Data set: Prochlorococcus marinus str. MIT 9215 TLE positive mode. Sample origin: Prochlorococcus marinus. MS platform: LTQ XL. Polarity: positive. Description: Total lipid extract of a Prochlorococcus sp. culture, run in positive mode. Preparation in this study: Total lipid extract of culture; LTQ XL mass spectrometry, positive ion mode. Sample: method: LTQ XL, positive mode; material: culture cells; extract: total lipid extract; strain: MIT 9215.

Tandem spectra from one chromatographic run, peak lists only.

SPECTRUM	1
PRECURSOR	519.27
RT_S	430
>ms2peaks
> 149.088 / 38
> 207.112 / 44
> 219.060 / 45
> 247.067 / 925
> 248.174 / 99
> 265.125 / 62
> 267.220 / 42
> 273.258 / 41
> 275.134 / 418
> 281.150 / 127
> 293.138 / 37
> 295.149 / 453
> 296.162 / 61
> 313.180 / 735
> 314.236 / 115
> 321.368 / 42
> 461.222 / 999
> 462.333 / 321
> 475.237 / 46
> 501.391 / 41
> 502.438 / 45
> 503.159 / 65

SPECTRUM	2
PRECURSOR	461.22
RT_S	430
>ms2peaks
> 237.152 / 24
> 247.099 / 202
> 255.085 / 164
> 256.059 / 24
> 295.194 / 62
> 313.173 / 999
> 314.149 / 120
> 333.140 / 87
> 403.108 / 96
> 404.445 / 27
> 443.299 / 51
> 447.434 / 31

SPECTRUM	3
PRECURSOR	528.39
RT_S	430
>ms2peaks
> 198.115 / 101
> 315.234 / 47
> 316.222 / 24
> 329.326 / 63
> 331.326 / 105
> 332.333 / 24
> 341.203 / 36
> 343.304 / 54
> 355.342 / 68
> 356.362 / 130
> 357.415 / 42
> 371.290 / 999
> 372.278 / 225
> 472.261 / 347
> 473.386 / 140
> 493.230 / 67
> 498.383 / 360
> 499.329 / 156
> 512.321 / 194
> 513.382 / 955
> 514.358 / 343
> 528.391 / 164

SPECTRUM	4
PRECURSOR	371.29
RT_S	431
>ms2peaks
> 198.150 / 194
> 199.149 / 41
> 214.115 / 40
> 341.244 / 118
> 342.315 / 23
> 355.423 / 180
> 356.299 / 999
> 357.332 / 296

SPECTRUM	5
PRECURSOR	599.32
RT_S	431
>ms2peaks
> 494.301 / 65
> 495.390 / 61
> 503.295 / 41
> 507.238 / 246
> 508.370 / 113
> 511.550 / 67
> 512.291 / 567
> 513.273 / 444
> 514.300 / 70
> 525.222 / 388
> 526.260 / 659
> 527.357 / 331
> 539.302 / 301
> 540.266 / 169
> 541.398 / 47
> 549.277 / 999
> 550.304 / 492
> 567.229 / 277
> 568.351 / 148
> 581.288 / 360
> 582.283 / 159
> 584.401 / 34

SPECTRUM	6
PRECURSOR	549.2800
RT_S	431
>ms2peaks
> 489.325 / 34
> 490.335 / 29
> 503.269 / 999
> 504.289 / 438
> 505.236 / 196
> 506.221 / 71
> 507.291 / 72
> 508.289 / 30
> 521.230 / 23
> 534.272 / 617
> 535.331 / 305

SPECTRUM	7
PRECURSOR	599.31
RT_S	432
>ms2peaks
> 494.247 / 79
> 495.339 / 37
> 503.254 / 30
> 507.283 / 241
> 512.225 / 586
> 513.323 / 172
> 525.278 / 351
> 526.274 / 585
> 527.235 / 46
> 539.257 / 248
> 540.271 / 96
> 549.184 / 999
> 567.220 / 311
> 581.276 / 330
> 584.195 / 37

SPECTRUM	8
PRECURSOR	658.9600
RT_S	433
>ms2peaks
> 383.386 / 217
> 384.271 / 208
> 440.409 / 256
> 453.213 / 239
> 455.229 / 361
> 468.549 / 258
> 571.228 / 202
> 597.509 / 235
> 599.101 / 999
> 600.289 / 437
> 613.120 / 285
> 615.352 / 236
> 616.362 / 203
> 622.287 / 291
> 625.315 / 441
> 626.345 / 293
> 627.305 / 608
> 631.389 / 250
> 639.412 / 615
> 640.364 / 651
> 641.202 / 907
> 648.794 / 300

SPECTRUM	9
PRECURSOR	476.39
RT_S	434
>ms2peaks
> 173.008 / 228
> 175.126 / 192
> 183.072 / 238
> 185.093 / 202
> 187.156 / 407
> 197.196 / 195
> 199.197 / 216
> 201.129 / 222
> 217.137 / 300
> 237.227 / 197
> 239.168 / 452
> 253.163 / 281
> 255.217 / 231
> 257.234 / 198
> 270.258 / 340
> 271.177 / 205
> 272.142 / 456
> 283.188 / 252
> 323.072 / 437
> 443.539 / 321
> 458.418 / 999
> 461.403 / 594

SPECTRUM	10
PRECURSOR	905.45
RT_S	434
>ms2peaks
> 567.361 / 22
> 577.331 / 31
> 595.246 / 80
> 602.826 / 26
> 603.619 / 74
> 604.596 / 131
> 605.602 / 58
> 611.357 / 44
> 621.315 / 24
> 625.231 / 999
> 626.262 / 828
> 627.242 / 794
> 628.159 / 70
> 629.254 / 21
> 845.593 / 47
> 871.849 / 26
> 872.762 / 36
> 873.422 / 55
> 885.727 / 27
> 886.731 / 62
> 887.800 / 35

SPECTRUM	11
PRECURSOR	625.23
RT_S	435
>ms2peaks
> 537.339 / 23
> 549.281 / 52
> 550.399 / 36
> 565.244 / 999
> 566.297 / 578
> 593.180 / 82
> 594.152 / 107

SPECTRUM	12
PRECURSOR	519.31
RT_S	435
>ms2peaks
> 148.979 / 26
> 207.043 / 30
> 219.027 / 57
> 247.098 / 680
> 248.033 / 53
> 265.098 / 33
> 267.117 / 46
> 273.187 / 29
> 275.079 / 455
> 276.210 / 51
> 281.156 / 107
> 293.282 / 26
> 295.144 / 256
> 296.213 / 51
> 313.124 / 749
> 314.215 / 95
> 321.297 / 33
> 461.214 / 999
> 462.231 / 262
> 475.211 / 44
> 501.315 / 33
> 503.108 / 49

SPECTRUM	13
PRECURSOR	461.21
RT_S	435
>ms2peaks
> 247.101 / 84
> 255.219 / 144
> 295.165 / 57
> 313.139 / 999
> 314.165 / 179
> 333.262 / 84
> 403.131 / 90
> 404.261 / 31
> 443.309 / 45
> 444.444 / 21

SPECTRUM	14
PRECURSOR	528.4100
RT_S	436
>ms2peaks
> 198.069 / 144
> 315.369 / 58
> 316.312 / 32
> 329.321 / 51
> 331.351 / 130
> 341.287 / 37
> 343.320 / 35
> 355.416 / 72
> 356.296 / 155
> 357.275 / 48
> 371.285 / 931
> 372.244 / 203
> 457.426 / 32
> 472.328 / 435
> 473.391 / 136
> 493.301 / 60
> 498.379 / 397
> 499.461 / 157
> 511.158 / 31
> 512.342 / 189
> 513.382 / 999
> 514.411 / 345

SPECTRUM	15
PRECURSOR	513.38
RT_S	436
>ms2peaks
> 182.150 / 20
> 184.068 / 26
> 198.249 / 48
> 315.293 / 33
> 316.209 / 35
> 329.322 / 125
> 330.314 / 28
> 342.322 / 24
> 343.333 / 87
> 344.318 / 44
> 355.377 / 118
> 456.231 / 35
> 457.307 / 46
> 482.442 / 35
> 484.517 / 25
> 496.388 / 26
> 497.452 / 305
> 498.372 / 999
> 499.357 / 347

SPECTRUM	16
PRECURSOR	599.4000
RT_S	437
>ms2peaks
> 494.249 / 68
> 495.291 / 70
> 503.338 / 33
> 507.317 / 256
> 508.402 / 118
> 511.477 / 75
> 512.329 / 618
> 513.271 / 471
> 514.294 / 79
> 525.291 / 399
> 526.271 / 692
> 527.256 / 375
> 538.587 / 33
> 539.309 / 351
> 540.283 / 179
> 541.307 / 95
> 549.209 / 999
> 550.226 / 545
> 567.272 / 324
> 568.334 / 143
> 581.202 / 344
> 582.268 / 163

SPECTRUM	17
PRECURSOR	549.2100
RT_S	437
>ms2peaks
> 488.264 / 28
> 489.268 / 26
> 490.204 / 24
> 503.294 / 999
> 504.279 / 467
> 505.275 / 161
> 506.302 / 66
> 507.409 / 55
> 508.394 / 29
> 522.389 / 25
> 534.268 / 556
> 535.274 / 252

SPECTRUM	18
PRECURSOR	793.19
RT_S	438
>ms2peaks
> 598.489 / 181
> 599.301 / 999
> 600.306 / 167

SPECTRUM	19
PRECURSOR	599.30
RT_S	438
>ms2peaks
> 494.250 / 71
> 495.339 / 64
> 503.280 / 41
> 507.286 / 267
> 508.304 / 38
> 511.372 / 60
> 512.285 / 646
> 513.275 / 276
> 514.348 / 23
> 525.296 / 385
> 526.283 / 631
> 527.320 / 121
> 539.302 / 352
> 540.320 / 111
> 549.214 / 999
> 550.302 / 170
> 567.246 / 362
> 568.376 / 36
> 581.234 / 350
> 582.373 / 48
> 584.394 / 26

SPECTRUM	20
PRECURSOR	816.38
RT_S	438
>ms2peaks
> 339.317 / 124
> 340.405 / 76
> 353.310 / 307
> 354.423 / 54
> 355.338 / 62
> 356.400 / 43
> 599.339 / 21
> 617.516 / 100
> 618.571 / 219
> 619.614 / 169
> 621.295 / 999
> 622.364 / 519
> 623.299 / 72
> 635.592 / 145
> 636.572 / 236
> 637.458 / 66
> 780.473 / 23

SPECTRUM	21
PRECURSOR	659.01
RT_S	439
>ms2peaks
> 383.436 / 294
> 384.318 / 398
> 455.279 / 328
> 552.792 / 258
> 572.216 / 347
> 597.439 / 387
> 598.380 / 445
> 599.324 / 582
> 600.321 / 550
> 614.338 / 268
> 615.390 / 368
> 625.247 / 550
> 626.257 / 448
> 627.264 / 999
> 631.379 / 347
> 639.419 / 633
> 640.468 / 873
> 641.337 / 916
> 642.511 / 297
> 643.366 / 287
> 648.701 / 471
> 657.453 / 378

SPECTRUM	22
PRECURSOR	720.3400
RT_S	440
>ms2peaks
> 285.213 / 512
> 311.316 / 46
> 313.277 / 719
> 467.302 / 39
> 513.286 / 23
> 514.329 / 42
> 521.640 / 25
> 523.483 / 999
> 540.367 / 84
> 541.060 / 199
> 647.326 / 88
> 648.391 / 35
> 683.289 / 244
> 684.304 / 91
> 685.427 / 77
> 687.227 / 28
> 689.435 / 38
> 701.606 / 28
> 703.614 / 23

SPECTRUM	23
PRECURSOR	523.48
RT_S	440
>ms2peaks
> 151.133 / 135
> 202.896 / 66
> 211.130 / 999
> 221.283 / 63
> 239.131 / 652
> 240.186 / 30
> 285.988 / 88
> 477.249 / 132
> 509.268 / 404

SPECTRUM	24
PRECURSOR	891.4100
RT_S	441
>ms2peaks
> 553.248 / 309
> 581.201 / 326
> 611.298 / 863
> 612.314 / 861
> 613.217 / 999
> 614.234 / 23
> 696.202 / 24
> 831.452 / 65
> 858.369 / 22
> 859.502 / 26

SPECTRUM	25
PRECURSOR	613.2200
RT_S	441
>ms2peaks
> 479.218 / 313
> 480.271 / 64
> 536.300 / 48
> 538.587 / 21
> 539.269 / 35
> 551.310 / 23
> 552.252 / 492
> 553.297 / 999
> 580.269 / 220
> 581.301 / 913

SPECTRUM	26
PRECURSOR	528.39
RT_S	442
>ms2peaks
> 198.098 / 118
> 315.217 / 48
> 316.249 / 36
> 329.235 / 60
> 331.252 / 111
> 332.331 / 30
> 341.155 / 37
> 343.389 / 42
> 355.292 / 63
> 356.309 / 138
> 357.388 / 33
> 371.305 / 975
> 372.388 / 271
> 455.231 / 44
> 472.350 / 420
> 473.397 / 137
> 493.217 / 60
> 498.349 / 407
> 499.424 / 150
> 512.360 / 200
> 513.401 / 999
> 514.361 / 403

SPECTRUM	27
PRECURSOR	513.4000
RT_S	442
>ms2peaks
> 184.143 / 22
> 198.068 / 22
> 315.295 / 56
> 316.266 / 65
> 329.079 / 72
> 330.304 / 37
> 341.313 / 66
> 343.313 / 97
> 355.313 / 77
> 356.330 / 23
> 457.371 / 70
> 482.255 / 53
> 483.306 / 22
> 484.368 / 30
> 496.444 / 34
> 497.420 / 287
> 498.329 / 999
> 499.381 / 375

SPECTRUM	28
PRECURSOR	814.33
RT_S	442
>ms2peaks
> 415.276 / 241
> 553.500 / 248
> 567.465 / 242
> 599.352 / 242
> 600.437 / 209
> 601.416 / 188
> 614.247 / 194
> 618.936 / 291
> 621.362 / 939
> 653.364 / 317
> 752.568 / 252
> 753.539 / 367
> 755.766 / 226
> 767.379 / 195
> 769.529 / 232
> 777.284 / 465
> 779.415 / 204
> 781.374 / 442
> 795.012 / 377
> 795.818 / 999
> 796.653 / 223
> 804.845 / 234

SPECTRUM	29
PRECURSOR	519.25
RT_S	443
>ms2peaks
> 207.034 / 39
> 219.113 / 43
> 247.069 / 452
> 248.087 / 62
> 255.193 / 30
> 265.210 / 26
> 267.118 / 78
> 273.153 / 24
> 275.108 / 467
> 276.127 / 70
> 281.101 / 115
> 293.158 / 30
> 295.227 / 254
> 296.230 / 35
> 313.183 / 782
> 314.262 / 115
> 461.165 / 999
> 462.212 / 260
> 463.363 / 27
> 501.438 / 49
> 502.445 / 30
> 503.126 / 69

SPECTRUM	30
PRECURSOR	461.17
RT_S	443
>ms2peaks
> 247.055 / 107
> 255.188 / 132
> 295.241 / 39
> 313.133 / 999
> 314.216 / 139
> 333.166 / 39
> 403.249 / 116
> 443.359 / 33

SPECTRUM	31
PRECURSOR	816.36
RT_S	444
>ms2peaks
> 337.258 / 62
> 338.339 / 31
> 339.326 / 496
> 340.330 / 124
> 341.322 / 550
> 353.330 / 999
> 354.320 / 167
> 355.338 / 242
> 617.579 / 524
> 618.568 / 381
> 619.560 / 501
> 621.265 / 529
> 622.247 / 273
> 623.292 / 37
> 635.524 / 758
> 636.621 / 484
> 637.575 / 189
> 779.287 / 34

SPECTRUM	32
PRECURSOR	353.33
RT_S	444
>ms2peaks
> 106.885 / 69
> 108.975 / 184
> 111.061 / 91
> 121.003 / 289
> 122.879 / 90
> 135.120 / 173
> 139.170 / 65
> 149.083 / 226
> 151.060 / 63
> 163.118 / 78
> 165.109 / 139
> 177.111 / 201
> 179.227 / 173
> 181.221 / 66
> 191.150 / 102
> 195.225 / 56
> 205.128 / 60
> 227.172 / 60
> 262.227 / 76
> 279.347 / 999
> 297.239 / 88
> 335.381 / 152

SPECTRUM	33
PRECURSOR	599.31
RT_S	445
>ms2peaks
> 494.259 / 67
> 495.327 / 45
> 503.390 / 31
> 507.372 / 241
> 511.379 / 39
> 512.270 / 608
> 513.374 / 181
> 525.245 / 311
> 526.266 / 568
> 527.355 / 41
> 539.249 / 209
> 540.314 / 59
> 549.248 / 999
> 567.293 / 310
> 581.203 / 280

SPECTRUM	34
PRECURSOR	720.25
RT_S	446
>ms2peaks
> 285.238 / 585
> 286.302 / 21
> 311.358 / 56
> 521.489 / 38
> 523.478 / 999
> 539.399 / 38
> 540.303 / 50
> 541.005 / 227
> 683.254 / 39

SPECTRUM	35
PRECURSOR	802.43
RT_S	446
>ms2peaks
> 339.322 / 421
> 340.378 / 393
> 522.285 / 123
> 523.425 / 119
> 545.516 / 88
> 599.390 / 144
> 603.430 / 100
> 604.660 / 647
> 621.526 / 213
> 622.602 / 999
> 623.305 / 81
> 732.684 / 67
> 741.498 / 81
> 743.375 / 199
> 766.478 / 181
> 769.473 / 115
> 770.460 / 79
> 772.442 / 69
> 783.691 / 218
> 789.776 / 67
> 792.701 / 80
> 793.641 / 91

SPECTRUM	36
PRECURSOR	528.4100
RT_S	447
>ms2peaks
> 198.167 / 147
> 199.109 / 27
> 315.221 / 59
> 316.231 / 32
> 329.131 / 55
> 331.270 / 111
> 341.299 / 39
> 343.346 / 26
> 355.289 / 57
> 356.267 / 122
> 357.347 / 34
> 371.256 / 933
> 372.314 / 218
> 457.271 / 30
> 472.359 / 390
> 473.474 / 140
> 493.375 / 29
> 498.346 / 351
> 499.350 / 160
> 512.396 / 214
> 513.429 / 999
> 514.415 / 375

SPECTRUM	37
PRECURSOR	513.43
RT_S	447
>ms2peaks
> 184.141 / 24
> 198.152 / 21
> 315.173 / 46
> 316.244 / 38
> 329.257 / 74
> 330.368 / 20
> 341.378 / 41
> 343.336 / 64
> 344.277 / 31
> 355.256 / 93
> 356.286 / 29
> 456.255 / 40
> 457.333 / 64
> 458.301 / 24
> 482.285 / 39
> 483.295 / 23
> 484.433 / 25
> 496.273 / 23
> 497.332 / 263
> 498.352 / 999
> 499.319 / 335

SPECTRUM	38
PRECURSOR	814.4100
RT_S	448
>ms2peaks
> 337.375 / 79
> 339.321 / 544
> 353.412 / 609
> 355.397 / 311
> 373.158 / 20
> 617.541 / 999
> 621.333 / 295
> 635.440 / 965
> 779.748 / 25

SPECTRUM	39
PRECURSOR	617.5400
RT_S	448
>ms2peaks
> 217.101 / 78
> 221.082 / 58
> 237.089 / 97
> 247.301 / 112
> 259.196 / 58
> 261.318 / 220
> 265.284 / 465
> 273.262 / 66
> 279.252 / 474
> 319.312 / 148
> 333.250 / 202
> 339.364 / 389
> 355.430 / 571
> 357.349 / 54
> 403.444 / 104
> 429.790 / 65
> 431.441 / 100
> 445.952 / 54
> 525.224 / 92
> 525.869 / 127
> 535.500 / 72
> 543.598 / 999

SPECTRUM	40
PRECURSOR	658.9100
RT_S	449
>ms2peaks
> 384.448 / 251
> 490.244 / 236
> 554.680 / 241
> 565.475 / 241
> 572.360 / 336
> 586.365 / 205
> 597.438 / 371
> 598.547 / 312
> 599.254 / 999
> 600.415 / 250
> 601.167 / 223
> 615.310 / 396
> 625.266 / 541
> 626.292 / 309
> 627.384 / 449
> 629.327 / 428
> 630.391 / 325
> 632.350 / 213
> 639.234 / 520
> 640.343 / 666
> 641.361 / 615
> 642.272 / 212

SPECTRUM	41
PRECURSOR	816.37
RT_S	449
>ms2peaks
> 337.272 / 109
> 338.347 / 34
> 339.359 / 725
> 340.370 / 190
> 341.353 / 271
> 353.345 / 954
> 354.348 / 225
> 355.346 / 352
> 356.373 / 119
> 373.040 / 32
> 617.611 / 681
> 618.572 / 499
> 619.612 / 265
> 621.323 / 198
> 622.329 / 107
> 623.294 / 24
> 635.514 / 999
> 636.622 / 632
> 637.571 / 123
> 779.591 / 43
> 780.634 / 34

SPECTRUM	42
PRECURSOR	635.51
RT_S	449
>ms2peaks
> 261.252 / 38
> 265.214 / 56
> 279.337 / 76
> 283.243 / 29
> 296.826 / 21
> 337.261 / 22
> 339.299 / 423
> 340.368 / 45
> 353.326 / 351
> 431.349 / 36
> 525.563 / 88
> 526.639 / 30
> 543.574 / 225
> 544.558 / 128
> 561.458 / 88
> 599.567 / 29
> 617.549 / 999
> 618.593 / 380

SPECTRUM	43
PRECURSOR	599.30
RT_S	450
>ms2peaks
> 494.277 / 57
> 495.333 / 34
> 503.344 / 34
> 507.260 / 245
> 512.208 / 554
> 513.247 / 144
> 525.299 / 224
> 526.289 / 561
> 527.362 / 50
> 539.298 / 187
> 540.283 / 51
> 549.222 / 999
> 550.333 / 21
> 567.218 / 312
> 581.209 / 303
> 584.269 / 27

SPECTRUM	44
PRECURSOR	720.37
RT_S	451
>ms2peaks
> 285.250 / 566
> 286.276 / 26
> 311.280 / 64
> 312.384 / 34
> 313.272 / 707
> 521.502 / 35
> 523.458 / 999
> 539.504 / 29
> 540.306 / 46
> 540.969 / 222

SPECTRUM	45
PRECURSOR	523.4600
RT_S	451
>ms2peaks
> 151.089 / 130
> 161.040 / 21
> 165.084 / 79
> 211.082 / 999
> 221.150 / 91
> 239.180 / 722
> 269.068 / 30
> 286.229 / 23
> 294.227 / 41
> 313.252 / 44

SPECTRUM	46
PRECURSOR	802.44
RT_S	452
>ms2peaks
> 327.350 / 38
> 339.295 / 999
> 340.411 / 131
> 341.319 / 771
> 353.330 / 49
> 603.529 / 27
> 604.739 / 123
> 605.656 / 799
> 621.734 / 74
> 622.568 / 192
> 623.414 / 407
> 767.583 / 36

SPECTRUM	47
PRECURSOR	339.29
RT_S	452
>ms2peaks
> 92.972 / 27
> 96.929 / 38
> 107.035 / 52
> 108.923 / 159
> 111.099 / 38
> 121.072 / 122
> 123.111 / 51
> 125.052 / 35
> 134.944 / 113
> 139.026 / 56
> 146.018 / 34
> 149.123 / 108
> 163.202 / 117
> 177.012 / 36
> 185.120 / 28
> 191.134 / 81
> 199.230 / 46
> 248.301 / 30
> 265.233 / 999
> 266.300 / 145
> 283.040 / 60
> 321.233 / 39

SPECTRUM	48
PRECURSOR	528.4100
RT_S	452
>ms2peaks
> 198.126 / 128
> 315.253 / 48
> 316.238 / 29
> 329.341 / 46
> 331.364 / 124
> 332.246 / 33
> 341.313 / 30
> 343.235 / 33
> 355.308 / 55
> 356.345 / 148
> 357.228 / 42
> 371.339 / 988
> 372.345 / 226
> 472.383 / 379
> 473.355 / 122
> 493.380 / 30
> 498.367 / 336
> 499.403 / 156
> 511.205 / 29
> 512.437 / 159
> 513.406 / 999
> 514.396 / 293

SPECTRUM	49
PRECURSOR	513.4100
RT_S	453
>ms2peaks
> 184.026 / 25
> 198.175 / 32
> 315.301 / 49
> 316.309 / 42
> 329.243 / 136
> 330.390 / 22
> 341.352 / 31
> 342.220 / 23
> 343.266 / 105
> 344.298 / 20
> 355.357 / 99
> 356.322 / 25
> 357.341 / 25
> 456.373 / 38
> 457.403 / 67
> 484.243 / 27
> 496.402 / 25
> 497.391 / 265
> 498.346 / 999
> 499.375 / 362

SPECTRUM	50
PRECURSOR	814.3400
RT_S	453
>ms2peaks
> 337.393 / 67
> 339.331 / 555
> 353.393 / 662
> 355.368 / 319
> 617.567 / 867
> 621.328 / 84
> 635.491 / 999
> 779.569 / 23

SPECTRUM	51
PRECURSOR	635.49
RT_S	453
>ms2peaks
> 247.276 / 22
> 265.250 / 37
> 279.293 / 62
> 283.164 / 31
> 297.242 / 29
> 335.241 / 37
> 339.378 / 320
> 353.354 / 336
> 355.382 / 29
> 525.614 / 44
> 543.571 / 221
> 561.595 / 54
> 599.626 / 28
> 617.579 / 999

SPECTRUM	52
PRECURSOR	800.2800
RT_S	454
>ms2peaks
> 283.259 / 442
> 371.291 / 394
> 447.236 / 372
> 489.425 / 317
> 509.930 / 364
> 522.381 / 352
> 525.627 / 760
> 599.332 / 802
> 603.480 / 440
> 604.374 / 352
> 613.397 / 471
> 685.459 / 403
> 725.422 / 549
> 739.113 / 445
> 740.476 / 659
> 741.417 / 445
> 767.349 / 999
> 780.873 / 444
> 781.736 / 330
> 782.492 / 412
> 787.558 / 563
> 790.035 / 897

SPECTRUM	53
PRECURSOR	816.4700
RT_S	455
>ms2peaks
> 263.075 / 29
> 337.363 / 118
> 339.349 / 707
> 340.319 / 271
> 341.342 / 229
> 353.328 / 890
> 354.330 / 355
> 355.360 / 451
> 356.407 / 177
> 617.580 / 771
> 618.562 / 906
> 619.669 / 250
> 621.216 / 186
> 622.293 / 107
> 623.274 / 20
> 635.465 / 948
> 636.535 / 999
> 637.604 / 124
> 779.469 / 43
> 780.569 / 42

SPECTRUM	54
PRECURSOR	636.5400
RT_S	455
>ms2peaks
> 261.279 / 43
> 279.207 / 85
> 280.350 / 21
> 283.180 / 68
> 297.322 / 21
> 321.388 / 32
> 339.265 / 475
> 340.323 / 215
> 353.396 / 496
> 355.346 / 37
> 525.505 / 39
> 526.675 / 28
> 543.576 / 220
> 544.557 / 220
> 561.504 / 73
> 562.592 / 110
> 599.625 / 39
> 600.716 / 34
> 617.533 / 778
> 618.557 / 999
> 619.523 / 60

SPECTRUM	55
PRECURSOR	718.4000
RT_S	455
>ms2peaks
> 285.241 / 999
> 311.329 / 723
> 511.302 / 26
> 512.311 / 47
> 513.168 / 49
> 514.373 / 45
> 521.468 / 654
> 539.192 / 281
> 683.372 / 46
> 685.453 / 24
> 686.389 / 27
> 700.709 / 29
> 701.492 / 27

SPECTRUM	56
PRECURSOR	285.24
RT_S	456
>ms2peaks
> 78.917 / 53
> 80.905 / 271
> 83.065 / 43
> 88.946 / 98
> 93.064 / 33
> 95.056 / 684
> 96.993 / 167
> 99.097 / 41
> 103.005 / 89
> 109.063 / 500
> 110.987 / 235
> 117.017 / 33
> 123.114 / 444
> 130.979 / 47
> 137.111 / 182
> 145.178 / 27
> 149.154 / 30
> 173.033 / 27
> 193.167 / 71
> 211.139 / 416
> 229.249 / 999

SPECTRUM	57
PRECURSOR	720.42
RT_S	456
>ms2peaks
> 285.283 / 552
> 286.265 / 40
> 311.293 / 47
> 313.248 / 625
> 522.671 / 61
> 523.535 / 999
> 540.843 / 258

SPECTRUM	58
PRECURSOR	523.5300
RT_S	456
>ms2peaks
> 151.065 / 169
> 193.227 / 45
> 211.135 / 999
> 212.017 / 40
> 221.136 / 31
> 237.220 / 80
> 239.188 / 566
> 266.956 / 60
> 285.193 / 44
> 293.292 / 23
> 295.262 / 57

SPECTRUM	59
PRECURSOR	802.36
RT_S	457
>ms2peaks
> 327.284 / 31
> 339.289 / 999
> 340.398 / 164
> 341.370 / 614
> 353.387 / 35
> 603.511 / 108
> 604.619 / 152
> 605.574 / 559
> 621.495 / 254
> 622.511 / 249
> 623.445 / 311

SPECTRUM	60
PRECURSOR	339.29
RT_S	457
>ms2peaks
> 93.014 / 31
> 94.989 / 78
> 96.994 / 35
> 107.037 / 36
> 109.022 / 75
> 111.079 / 52
> 121.068 / 96
> 123.012 / 42
> 135.097 / 136
> 149.158 / 111
> 151.131 / 71
> 163.107 / 73
> 165.178 / 41
> 167.193 / 30
> 181.001 / 45
> 209.017 / 26
> 247.227 / 416
> 248.250 / 31
> 265.258 / 999
> 266.303 / 96
> 283.293 / 99
> 321.293 / 51

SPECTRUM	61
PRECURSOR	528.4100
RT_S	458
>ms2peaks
> 181.978 / 27
> 198.082 / 144
> 315.198 / 63
> 316.342 / 28
> 329.220 / 65
> 331.310 / 108
> 332.381 / 22
> 343.334 / 43
> 355.283 / 59
> 356.369 / 128
> 357.317 / 43
> 371.272 / 907
> 372.287 / 219
> 457.320 / 25
> 472.288 / 380
> 473.414 / 133
> 493.309 / 44
> 498.337 / 385
> 499.372 / 143
> 512.357 / 188
> 513.373 / 999
> 514.450 / 348

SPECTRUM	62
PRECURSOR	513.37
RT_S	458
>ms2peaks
> 184.177 / 27
> 198.138 / 30
> 315.243 / 39
> 316.291 / 49
> 329.276 / 121
> 330.298 / 31
> 341.322 / 42
> 343.245 / 93
> 355.270 / 69
> 356.270 / 22
> 357.195 / 27
> 456.290 / 24
> 457.354 / 54
> 483.514 / 25
> 496.587 / 50
> 497.391 / 258
> 498.339 / 999
> 499.323 / 356

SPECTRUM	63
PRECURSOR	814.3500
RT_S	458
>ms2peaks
> 337.281 / 74
> 339.337 / 553
> 353.355 / 610
> 355.431 / 261
> 617.591 / 934
> 621.255 / 23
> 635.488 / 999
> 779.546 / 35
